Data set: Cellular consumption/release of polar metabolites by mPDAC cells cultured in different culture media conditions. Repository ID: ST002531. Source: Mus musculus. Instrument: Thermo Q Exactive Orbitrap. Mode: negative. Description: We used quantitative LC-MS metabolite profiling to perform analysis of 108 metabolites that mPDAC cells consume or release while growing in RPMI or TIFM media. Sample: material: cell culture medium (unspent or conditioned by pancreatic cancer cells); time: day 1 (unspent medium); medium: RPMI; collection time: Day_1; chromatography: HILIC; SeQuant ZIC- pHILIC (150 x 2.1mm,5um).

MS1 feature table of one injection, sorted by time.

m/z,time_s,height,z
400.107,405,1.9e4,-
662.389,405,1.7e4,-
293.046,406,2.7e4,-
162.961,406,2.3e4,-
148.038,409,3.7e4,-
81.046,409,2.1e4,-
76.971,410,1.7e5,-
553.839,410,2.2e4,-
335.042,410,2.0e4,-
174.963,410,1.9e4,-
138.989,411,7.9e4,-
244.033,411,3.9e4,-
399.989,411,3.9e4,-
188.038,411,3.1e4,-
233.976,411,2.3e4,-
341.004,411,1.9e4,-
190.453,411,1.8e4,-
265.059,411,1.8e4,-
210.933,412,3.1e4,-
115.004,412,2.9e4,-
319.079,412,2.3e4,-
159.598,412,2.0e4,-
173.047,412,1.9e4,-
153.062,413,4.8e4,-
299.071,413,3.5e4,-
149.044,413,3.2e4,-
178.967,413,2.0e4,-
377.051,414,6.5e4,-
225.066,414,4.4e4,-
138.021,414,2.4e4,-
125.901,414,2.3e4,-
115.922,414,2.2e4,-
100.041,414,2.1e4,-
232.028,414,1.9e4,-
247.971,414,1.8e4,-
148.039,416,4.4e4,-
196.049,417,2.0e4,-
485.137,417,1.9e4,-
155.011,417,1.8e4,-
158.062,417,1.7e4,-
191.032,418,2.6e4,-
240.145,418,1.8e4,-
333.994,418,1.7e4,-
335.027,419,2.5e4,-
131.010,419,2.1e4,-
94.985,420,4.6e4,-
233.926,420,2.3e4,-
224.273,420,1.7e4,-
128.031,422,1.9e5,-
133.048,422,1.3e5,-
130.043,422,2.9e4,-
335.905,422,2.6e4,-
256.126,422,2.1e4,-
297.155,422,2.1e4,-
115.004,423,3.2e4,-
257.926,423,2.3e4,-
128.051,424,8.3e4,-
128.023,424,5.4e4,-
93.009,424,2.3e4,-
94.990,424,1.7e4,-
379.981,425,2.1e5,1
308.019,425,1.4e5,-
115.034,425,4.5e4,-
366.987,425,2.8e4,-
457.958,425,2.1e4,-
229.042,426,7.8e4,-
304.007,426,4.0e4,-
195.028,426,2.6e4,-
386.994,426,1.9e4,-
256.743,426,1.9e4,-
273.885,428,1.2e5,-
133.060,428,7.4e4,-
279.130,428,3.9e4,-
133.064,428,3.0e4,-
865.175,428,2.9e4,-
662.408,428,2.2e4,-
114.578,428,1.9e4,-
224.289,428,1.8e4,-
133.057,429,1.3e5,1
232.979,429,5.2e4,-
115.975,429,2.6e4,-
131.046,429,2.5e4,-
350.359,429,2.5e4,-
360.119,429,2.0e4,-
116.026,429,2.0e4,-
136.086,429,1.9e4,-
206.044,429,1.7e4,-
303.002,430,1.7e5,-
306.016,430,5.8e4,-
212.019,430,3.4e4,-
217.036,430,3.0e4,-
662.393,430,2.9e4,-
159.483,430,2.5e4,-
753.659,430,2.3e4,-
423.932,430,2.3e4,-
121.030,430,2.2e4,-
84.012,430,1.9e4,-
230.968,430,1.7e4,-
205.874,430,1.7e4,-
160.028,431,1.6e5,-
